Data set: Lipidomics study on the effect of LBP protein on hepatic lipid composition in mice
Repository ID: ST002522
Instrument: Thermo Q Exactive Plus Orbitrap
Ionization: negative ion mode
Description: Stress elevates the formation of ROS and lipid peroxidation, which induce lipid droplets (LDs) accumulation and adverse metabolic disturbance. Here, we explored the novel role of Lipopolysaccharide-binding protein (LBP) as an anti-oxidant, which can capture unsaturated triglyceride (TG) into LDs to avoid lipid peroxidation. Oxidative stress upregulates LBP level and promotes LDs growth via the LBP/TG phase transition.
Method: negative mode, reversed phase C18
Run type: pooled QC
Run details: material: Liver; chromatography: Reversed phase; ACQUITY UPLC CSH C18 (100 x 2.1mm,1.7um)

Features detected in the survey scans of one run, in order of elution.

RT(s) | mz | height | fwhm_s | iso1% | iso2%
289 | 550.861 | 1.3e5 | 47 | - | -
289 | 417.221 | 1.3e5 | 12 | - | -
289 | 285.907 | 1.2e5 | 38 | - | -
289 | 417.147 | 1.1e5 | 14 | - | -
289 | 473.266 | 1.1e5 | 8 | - | -
289 | 390.869 | 1.0e5 | 26 | - | -
289 | 336.856 | 1.0e5 | 26 | - | -
289 | 502.220 | 1.0e5 | 10 | - | -
289 | 267.142 | 1.0e5 | 23 | - | -
289 | 656.821 | 9.0e4 | 37 | - | -
290 | 517.185 | 3.0e5 | 14 | - | -
290 | 258.914 | 2.3e5 | 113 | - | -
290 | 598.851 | 1.9e5 | 67 | - | -
290 | 650.865 | 1.8e5 | 40 | - | -
290 | 646.424 | 1.3e5 | 8 | 59 | -
290 | 701.341 | 1.0e5 | 10 | - | -
290 | 666.838 | 1.0e5 | 52 | - | -
290 | 514.830 | 9.2e4 | 44 | - | -
290 | 536.819 | 8.7e4 | 45 | - | -
291 | 530.863 | 2.7e5 | 62 | - | -
291 | 402.882 | 1.5e5 | 40 | - | -
291 | 492.896 | 1.1e5 | 31 | - | -
291 | 451.322 | 1.0e5 | 11 | - | -
291 | 404.879 | 9.4e4 | 29 | - | -
291 | 327.252 | 8.5e4 | 16 | - | -
293 | 508.353 | 5.1e5 | 14 | 31 | 9
294 | 566.834 | 1.2e5 | 132 | - | -
294 | 576.340 | 1.1e5 | 12 | 44 | -
315 | 492.343 | 1.4e5 | 12 | 20 | -
316 | 923.501 | 5.7e5 | 15 | 56 | 17
317 | 804.503 | 2.9e5 | 9 | 42 | 18
317 | 945.482 | 1.3e5 | 15 | 57 | -
317 | 872.489 | 9.0e4 | 9 | 47 | -
319 | 762.531 | 4.1e5 | 8 | 44 | 10
319 | 493.332 | 2.5e5 | 8 | 37 | -
320 | 341.304 | 4.0e5 | 10 | 23 | -
324 | 494.358 | 3.7e5 | 8 | 33 | -
324 | 655.418 | 3.1e5 | 7 | 42 | -
324 | 1059.501 | 1.2e5 | 7 | 71 | -
326 | 839.482 | 3.3e5 | 10 | 42 | 15
326 | 967.566 | 1.0e5 | 7 | 69 | 61
326 | 543.380 | 9.7e4 | 8 | 31 | -
327 | 671.293 | 4.5e5 | 8 | 31 | 10
327 | 589.386 | 2.3e5 | 8 | 38 | 22
327 | 579.357 | 2.0e5 | 8 | 44 | 47
333 | 459.324 | 2.4e5 | 10 | 40 | -
333 | 762.531 | 1.3e5 | 10 | 61 | -
333 | 606.378 | 1.2e5 | 14 | 35 | -
333 | 635.362 | 9.1e4 | 8 | - | -
333 | 553.455 | 8.4e4 | 8 | - | -
335 | 368.887 | 1.2e5 | 154 | - | -
341 | 211.881 | 1.2e5 | 58 | - | -
342 | 367.904 | 2.3e5 | 154 | - | -
342 | 503.878 | 9.2e4 | 7 | - | -
344 | 802.557 | 1.0e5 | 10 | - | -
345 | 815.483 | 2.7e5 | 18 | 59 | -
345 | 803.527 | 8.6e4 | 8 | - | -
348 | 276.797 | 8.9e4 | 63 | - | -
352 | 634.469 | 1.0e5 | 8 | 35 | -
353 | 799.137 | 1.2e5 | 5 | 62 | -
353 | 653.460 | 1.0e5 | 11 | - | -
355 | 590.443 | 3.8e5 | 7 | 26 | -
355 | 624.421 | 3.2e5 | 8 | 32 | -
355 | 729.173 | 2.4e5 | 7 | 62 | 50
355 | 588.427 | 1.9e5 | 8 | 44 | -
355 | 719.145 | 8.9e4 | 5 | - | -
355 | 991.443 | 8.2e4 | 7 | - | -
356 | 1001.473 | 7.2e5 | 8 | 55 | 21
356 | 1069.459 | 3.0e5 | 8 | 71 | -
356 | 995.455 | 2.1e5 | 8 | 55 | -
356 | 1063.442 | 1.9e5 | 8 | 60 | -
356 | 489.250 | 1.9e5 | 5 | - | -
356 | 750.531 | 1.8e5 | 7 | 55 | -
356 | 216.374 | 1.7e5 | 8 | - | -
356 | 841.497 | 1.6e5 | 7 | - | -
356 | 923.456 | 1.6e5 | 7 | 45 | 46
356 | 1137.445 | 1.5e5 | 8 | 53 | -
356 | 1131.427 | 1.4e5 | 7 | 55 | -
356 | 985.446 | 1.2e5 | 7 | 75 | -
356 | 479.221 | 1.2e5 | 11 | 37 | 56
356 | 965.420 | 1.1e5 | 10 | 87 | -
356 | 987.615 | 1.1e5 | 5 | - | -
356 | 963.466 | 1.1e5 | 5 | 39 | -
356 | 216.625 | 9.3e4 | 7 | - | -
356 | 964.415 | 8.6e4 | 7 | - | -
356 | 216.381 | 8.4e4 | 8 | - | -
356 | 950.471 | 8.4e4 | 5 | - | -
356 | 249.806 | 8.2e4 | 12 | - | -
356 | 1199.415 | 8.2e4 | 7 | 85 | -
357 | 834.546 | 4.7e5 | 14 | 57 | -
357 | 818.551 | 1.8e5 | 8 | 47 | -
357 | 685.307 | 1.3e5 | 5 | - | -
357 | 588.167 | 8.1e4 | 8 | - | -
359 | 536.384 | 2.0e5 | 10 | 32 | -
360 | 711.324 | 1.4e5 | 7 | 46 | -
360 | 629.417 | 1.3e5 | 7 | - | -
360 | 619.389 | 1.0e5 | 7 | - | -
360 | 816.535 | 8.6e4 | 8 | 34 | -
360 | 506.332 | 8.4e4 | 12 | - | -
361 | 802.556 | 1.4e5 | 10 | - | -
361 | 299.917 | 1.2e5 | 260 | - | -
361 | 431.244 | 1.1e5 | 10 | - | -
361 | 804.571 | 9.9e4 | 6 | - | -
361 | 541.331 | 8.8e4 | 34 | - | -
363 | 922.599 | 1.3e5 | 8 | 48 | -
364 | 590.443 | 3.5e5 | 8 | 43 | -
364 | 593.403 | 8.9e4 | 7 | - | -
364 | 718.852 | 8.1e4 | 30 | - | -
367 | 673.389 | 6.3e5 | 8 | 35 | 10
367 | 384.933 | 4.3e5 | 196 | 9 | -
367 | 741.377 | 2.4e5 | 8 | 49 | -
367 | 859.470 | 1.5e5 | 8 | 43 | -
367 | 809.364 | 1.4e5 | 8 | - | -
367 | 390.889 | 1.4e5 | 77 | - | -
367 | 814.519 | 8.2e4 | 8 | 55 | -
368 | 858.545 | 2.5e5 | 8 | 45 | -
368 | 948.614 | 1.3e5 | 8 | - | -
368 | 877.351 | 9.1e4 | 7 | - | -
370 | 866.550 | 1.1e5 | 8 | 38 | -
370 | 301.540 | 1.0e5 | 16 | - | -
371 | 818.551 | 1.7e5 | 7 | - | -
372 | 909.485 | 4.9e5 | 7 | 47 | 16
372 | 977.473 | 1.7e5 | 8 | 55 | -
372 | 694.425 | 1.3e5 | 14 | - | -
372 | 1045.460 | 8.1e4 | 7 | - | -
374 | 917.535 | 2.1e5 | 5 | - | -
374 | 545.200 | 1.2e5 | 10 | - | -
375 | 664.416 | 8.5e4 | 10 | - | -
376 | 283.262 | 6.1e5 | 8 | 25 | -
376 | 254.915 | 2.6e5 | 262 | - | -
376 | 879.498 | 2.1e5 | 7 | 57 | -
376 | 470.195 | 1.9e5 | 7 | 35 | -
376 | 479.353 | 1.7e5 | 7 | - | -
376 | 519.201 | 1.7e5 | 8 | 23 | -
376 | 495.218 | 1.7e5 | 8 | - | -
376 | 707.483 | 1.5e5 | 5 | - | -
376 | 538.181 | 1.5e5 | 8 | - | -
376 | 333.133 | 1.4e5 | 96 | - | -
376 | 902.534 | 1.2e5 | 5 | - | -
376 | 443.220 | 1.2e5 | 11 | - | -
376 | 901.540 | 1.2e5 | 7 | - | -
376 | 842.549 | 1.0e5 | 18 | 65 | -
376 | 468.893 | 9.6e4 | 27 | - | -
376 | 458.877 | 8.9e4 | 33 | - | -
376 | 606.169 | 8.6e4 | 7 | - | -
376 | 375.875 | 8.4e4 | 70 | - | -
378 | 1043.506 | 9.5e5 | 7 | 56 | 22
378 | 452.920 | 3.6e5 | 194 | - | -
378 | 588.894 | 1.6e5 | 75 | - | -
378 | 469.218 | 1.6e5 | 10 | 35 | -
378 | 935.499 | 1.2e5 | 8 | - | -
378 | 371.898 | 1.2e5 | 20 | - | -
378 | 1029.586 | 1.1e5 | 5 | - | -
378 | 229.872 | 1.1e5 | 30 | - | -
378 | 656.820 | 8.6e4 | 21 | - | -
379 | 882.546 | 1.3e5 | 10 | - | -
379 | 844.565 | 8.2e4 | 12 | - | -
380 | 579.387 | 4.0e5 | 8 | 38 | -
380 | 309.278 | 1.3e5 | 8 | - | -
380 | 670.430 | 1.1e5 | 8 | - | -
380 | 647.374 | 1.1e5 | 7 | - | -
382 | 953.473 | 4.8e5 | 7 | 47 | 20
382 | 1021.459 | 2.3e5 | 8 | 62 | -
382 | 947.454 | 1.5e5 | 6 | 51 | -
382 | 1015.443 | 1.4e5 | 7 | 62 | -
382 | 875.456 | 1.3e5 | 7 | 60 | -
382 | 917.421 | 1.3e5 | 7 | 38 | -
382 | 1083.430 | 1.2e5 | 6 | 45 | -
382 | 572.432 | 1.1e5 | 7 | - | -
382 | 937.446 | 1.1e5 | 6 | 51 | -
382 | 770.493 | 1.0e5 | 7 | - | -
382 | 204.374 | 1.0e5 | 7 | - | -
383 | 767.482 | 2.5e5 | 8 | 60 | -
383 | 1089.446 | 1.2e5 | 7 | 70 | -
383 | 384.859 | 1.1e5 | 225 | - | -
385 | 860.561 | 4.5e5 | 8 | 50 | -
385 | 969.012 | 1.2e5 | 5 | - | -
385 | 442.891 | 1.0e5 | 100 | - | -
386 | 316.946 | 5.5e5 | 264 | - | -
386 | 322.902 | 1.7e5 | 237 | - | -
386 | 858.546 | 1.4e5 | 12 | 55 | -
386 | 923.499 | 9.2e4 | 9 | - | -
387 | 590.443 | 3.5e5 | 7 | 32 | -
387 | 855.499 | 1.8e5 | 7 | - | -
389 | 505.329 | 6.8e5 | 8 | 33 | 8
389 | 587.236 | 1.3e5 | 8 | - | -
390 | 790.562 | 2.5e5 | 7 | 48 | -
390 | 866.550 | 1.6e5 | 8 | - | -
391 | 672.445 | 3.9e5 | 7 | 35 | -
391 | 740.432 | 1.6e5 | 8 | 45 | -
391 | 607.459 | 9.8e4 | 5 | - | -
393 | 832.534 | 4.2e5 | 8 | 48 | 26
393 | 900.521 | 1.5e5 | 7 | - | -
393 | 607.418 | 1.2e5 | 7 | - | -
393 | 597.390 | 9.3e4 | 8 | - | -
394 | 743.483 | 4.3e5 | 7 | 42 | 12
394 | 520.907 | 2.4e5 | 92 | - | -
394 | 276.797 | 1.2e5 | 56 | - | -
395 | 504.862 | 9.7e4 | 149 | - | -
397 | 776.493 | 1.3e5 | 7 | 56 | -
397 | 610.442 | 9.7e4 | 10 | - | -
397 | 882.545 | 8.9e4 | 11 | 54 | -
398 | 861.485 | 2.8e5 | 7 | 61 | 13
398 | 929.472 | 1.1e5 | 8 | 77 | -
398 | 436.875 | 1.1e5 | 148 | - | -
398 | 904.588 | 9.7e4 | 5 | - | -
398 | 586.448 | 9.4e4 | 15 | 44 | -
400 | 997.464 | 1.1e5 | 7 | 51 | -
401 | 318.735 | 9.0e5 | 42 | - | -
401 | 935.500 | 3.4e5 | 7 | 59 | 22
401 | 247.808 | 1.9e5 | 34 | - | -
401 | 911.501 | 1.5e5 | 8 | 53 | -
401 | 1003.487 | 1.2e5 | 7 | 80 | -
401 | 805.496 | 9.1e4 | 7 | 67 | -
401 | 1071.473 | 8.7e4 | 5 | - | -
402 | 854.494 | 4.4e5 | 9 | - | -
402 | 866.550 | 2.1e5 | 9 | 39 | 26
402 | 899.524 | 1.9e5 | 8 | - | -
402 | 691.424 | 1.5e5 | 7 | - | -
402 | 829.483 | 1.0e5 | 8 | - | -
402 | 782.471 | 8.4e4 | 8 | 44 | -
404 | 819.514 | 4.3e5 | 8 | 60 | -
404 | 842.550 | 1.6e5 | 13 | - | -
404 | 211.881 | 1.3e5 | 73 | - | -
404 | 301.540 | 1.0e5 | 5 | - | -
406 | 778.498 | 2.9e5 | 7 | 48 | -
408 | 642.435 | 3.6e5 | 7 | - | -
408 | 577.449 | 1.3e5 | 7 | - | -
409 | 837.485 | 3.2e5 | 7 | 54 | -
409 | 710.422 | 1.5e5 | 7 | 47 | -
409 | 905.471 | 1.1e5 | 7 | - | -
410 | 248.959 | 5.3e5 | 265 | - | -
410 | 896.540 | 3.2e5 | 8 | 53 | 25
410 | 459.324 | 2.6e5 | 12 | 30 | -
410 | 836.561 | 2.3e5 | 8 | 50 | -
410 | 820.564 | 1.3e5 | 10 | - | -
410 | 917.534 | 9.2e4 | 8 | - | -
412 | 905.514 | 5.5e5 | 8 | 57 | 15
412 | 923.486 | 2.2e5 | 8 | 46 | -
412 | 1151.698 | 1.4e5 | 5 | - | -
412 | 395.241 | 1.3e5 | 5 | - | -
412 | 904.588 | 1.1e5 | 5 | 49 | -
412 | 991.473 | 9.6e4 | 8 | 66 | -
412 | 805.483 | 8.8e4 | 14 | - | -
413 | 725.339 | 3.9e5 | 7 | 29 | -
413 | 643.436 | 1.9e5 | 12 | 43 | -
413 | 522.389 | 1.9e5 | 8 | - | -
413 | 633.404 | 1.8e5 | 7 | 46 | 42
413 | 699.323 | 1.7e5 | 7 | 44 | -
413 | 818.551 | 1.3e5 | 16 | 44 | -
415 | 822.524 | 2.7e5 | 11 | 56 | 37
415 | 901.540 | 1.3e5 | 11 | 61 | -
415 | 306.917 | 1.3e5 | 145 | - | -
415 | 238.930 | 8.7e4 | 77 | - | -
417 | 843.513 | 7.9e5 | 8 | 63 | 17
417 | 737.339 | 1.6e5 | 7 | 46 | -
417 | 911.500 | 1.3e5 | 7 | 36 | -
417 | 711.324 | 1.1e5 | 6 | - | -
417 | 249.806 | 8.1e4 | 69 | - | -
419 | 686.461 | 4.1e5 | 7 | 41 | -
419 | 642.435 | 1.9e5 | 7 | - | -
419 | 754.448 | 1.3e5 | 6 | - | -
419 | 930.603 | 1.1e5 | 4 | - | -
420 | 830.493 | 5.1e5 | 11 | - | -
420 | 374.904 | 9.8e4 | 147 | - | -
421 | 869.529 | 7.4e5 | 7 | 65 | 16
421 | 842.551 | 3.4e5 | 7 | 45 | -
421 | 899.486 | 1.4e5 | 8 | 52 | -
421 | 852.475 | 9.2e4 | 14 | 65 | -
423 | 621.434 | 1.7e5 | 7 | 38 | -
424 | 803.192 | 4.9e5 | 6 | 75 | 64
424 | 239.058 | 2.3e5 | 6 | - | -
424 | 793.164 | 1.6e5 | 6 | - | -
424 | 806.192 | 1.6e5 | 6 | - | -
424 | 223.026 | 1.5e5 | 7 | - | -
424 | 497.397 | 1.4e5 | 10 | 27 | -
424 | 611.405 | 1.4e5 | 8 | - | -
424 | 795.162 | 1.1e5 | 6 | - | -
424 | 874.156 | 1.0e5 | 6 | 65 | -
424 | 817.498 | 1.0e5 | 11 | 57 | -
425 | 793.498 | 3.9e5 | 8 | 48 | -
425 | 949.503 | 2.3e5 | 7 | 56 | -
425 | 1017.489 | 1.1e5 | 8 | 81 | -
425 | 804.515 | 1.1e5 | 10 | 47 | -
425 | 435.891 | 1.1e5 | 158 | - | -
427 | 923.486 | 2.8e5 | 7 | 75 | -
427 | 858.546 | 2.4e5 | 8 | 63 | 17
427 | 991.473 | 1.6e5 | 7 | 63 | -
428 | 795.514 | 8.1e5 | 7 | 57 | -
428 | 616.458 | 5.2e5 | 8 | 32 | -
428 | 473.360 | 3.0e5 | 7 | 34 | -
428 | 808.488 | 1.9e5 | 13 | 72 | -
428 | 863.503 | 1.2e5 | 4 | 60 | -
428 | 778.561 | 9.9e4 | 7 | - | -
430 | 890.512 | 3.4e5 | 7 | 56 | 21
430 | 862.577 | 2.8e5 | 14 | 47 | -
430 | 734.458 | 1.7e5 | 7 | - | -
430 | 958.499 | 1.5e5 | 8 | - | -
430 | 586.448 | 1.5e5 | 6 | - | -
430 | 930.563 | 8.2e4 | 8 | - | -
431 | 846.527 | 6.3e5 | 15 | 48 | -
431 | 704.446 | 2.9e5 | 6 | 51 | -
431 | 851.545 | 2.2e5 | 8 | - | -
431 | 659.395 | 1.3e5 | 6 | - | -
431 | 914.515 | 1.3e5 | 15 | 56 | -
431 | 215.018 | 1.2e5 | 115 | - | -
431 | 699.428 | 1.1e5 | 6 | - | -
431 | 688.451 | 1.0e5 | 6 | - | -
431 | 717.467 | 9.5e4 | 7 | - | -
431 | 1026.486 | 9.0e4 | 8 | - | -
432 | 940.527 | 2.6e5 | 14 | 61 | 32
432 | 1008.512 | 1.3e5 | 10 | 66 | -
432 | 866.550 | 8.8e4 | 12 | - | -
434 | 955.488 | 8.0e5 | 7 | 60 | 15
434 | 1023.475 | 3.5e5 | 7 | 67 | -
434 | 1091.461 | 1.9e5 | 7 | 48 | -
434 | 877.471 | 1.8e5 | 7 | 67 | -
434 | 1017.457 | 1.8e5 | 6 | - | -
434 | 826.557 | 1.7e5 | 8 | - | -
434 | 949.468 | 1.7e5 | 6 | - | -
434 | 939.465 | 1.3e5 | 10 | 72 | -
434 | 910.537 | 1.3e5 | 7 | - | -
434 | 205.129 | 1.0e5 | 6 | - | -
435 | 842.550 | 4.8e5 | 8 | 47 | 22
435 | 204.878 | 1.9e5 | 7 | - | -
435 | 917.481 | 1.5e5 | 7 | - | -
435 | 1085.444 | 1.3e5 | 6 | - | -
435 | 919.436 | 1.3e5 | 6 | - | -
435 | 904.490 | 1.1e5 | 6 | - | -
435 | 301.547 | 1.1e5 | 11 | - | -
435 | 918.430 | 1.0e5 | 6 | - | -
435 | 1153.431 | 8.9e4 | 6 | 62 | -
435 | 307.034 | 8.9e4 | 126 | - | -
435 | 301.537 | 8.8e4 | 6 | - | -
435 | 204.884 | 8.7e4 | 8 | - | -
435 | 945.460 | 8.4e4 | 7 | - | -
437 | 857.513 | 9.8e5 | 10 | 51 | 21
437 | 925.502 | 1.5e5 | 11 | 61 | -
437 | 807.497 | 1.1e5 | 13 | - | -
437 | 993.486 | 9.1e4 | 10 | - | -
438 | 780.477 | 3.3e5 | 10 | 48 | 19
438 | 903.554 | 1.5e5 | 6 | 44 | -
438 | 770.497 | 1.4e5 | 12 | - | -
438 | 720.440 | 1.3e5 | 8 | - | -
438 | 913.516 | 1.2e5 | 6 | - | -
439 | 845.529 | 8.8e5 | 14 | - | -
439 | 652.452 | 4.7e5 | 8 | 43 | -
439 | 743.483 | 4.7e5 | 10 | 43 | -
439 | 990.543 | 2.9e5 | 6 | 55 | -
439 | 886.578 | 1.8e5 | 10 | 45 | -
439 | 843.499 | 1.7e5 | 6 | 39 | -
439 | 811.469 | 9.4e4 | 8 | - | -
441 | 694.426 | 3.4e5 | 5 | 35 | -
441 | 664.415 | 2.4e5 | 5 | 39 | -
441 | 631.433 | 1.6e5 | 7 | - | -
441 | 713.339 | 1.4e5 | 6 | - | -
441 | 214.998 | 9.1e4 | 11 | - | -
441 | 728.447 | 8.5e4 | 5 | - | -
442 | 1370.771 | 4.4e5 | 6 | 70 | 23
442 | 772.509 | 3.1e5 | 7 | 54 | 29
444 | 794.504 | 7.1e5 | 7 | - | -
444 | 907.533 | 2.7e5 | 7 | 38 | 21
444 | 985.518 | 2.6e5 | 7 | - | -
444 | 838.513 | 1.2e5 | 10 | 64 | -
444 | 1120.488 | 1.1e5 | 10 | 56 | -
444 | 1046.484 | 8.9e4 | 6 | - | -
444 | 1114.471 | 8.6e4 | 7 | - | -
445 | 446.374 | 6.6e5 | 7 | 35 | -
445 | 704.447 | 4.5e5 | 7 | 38 | -
445 | 918.531 | 3.5e5 | 10 | 42 | -
445 | 901.541 | 3.1e5 | 8 | 50 | -
445 | 688.452 | 1.8e5 | 7 | - | -
445 | 937.506 | 1.1e5 | 8 | - | -
445 | 978.497 | 9.5e4 | 7 | - | -
445 | 806.531 | 8.4e4 | 6 | - | -
445 | 994.471 | 8.1e4 | 11 | - | -
446 | 869.519 | 5.7e5 | 8 | 59 | -
446 | 920.591 | 1.4e5 | 7 | 42 | -
448 | 899.484 | 1.4e5 | 6 | 66 | -
448 | 863.580 | 1.3e5 | 8 | - | -
448 | 813.484 | 1.3e5 | 8 | 58 | -
448 | 600.464 | 8.4e4 | 8 | - | -
449 | 802.459 | 2.7e5 | 10 | 48 | -
449 | 645.506 | 2.5e5 | 6 | - | -
449 | 1167.695 | 2.0e5 | 6 | - | -
449 | 1026.487 | 2.0e5 | 7 | 58 | -
449 | 842.550 | 1.3e5 | 10 | - | -
449 | 933.530 | 1.3e5 | 6 | 47 | -
449 | 754.498 | 1.1e5 | 12 | - | -
449 | 434.316 | 9.5e4 | 6 | - | -
449 | 732.458 | 8.4e4 | 10 | - | -
450 | 890.512 | 9.3e5 | 7 | 55 | -
450 | 863.500 | 6.8e5 | 7 | 53 | -
450 | 958.499 | 4.2e5 | 7 | 56 | -
450 | 866.511 | 3.8e5 | 10 | 52 | -
450 | 852.475 | 2.3e5 | 17 | 73 | -
450 | 816.535 | 1.9e5 | 11 | 48 | -
450 | 379.266 | 1.5e5 | 65 | - | -
450 | 880.484 | 1.1e5 | 6 | - | -
450 | 1020.470 | 9.5e4 | 8 | - | -
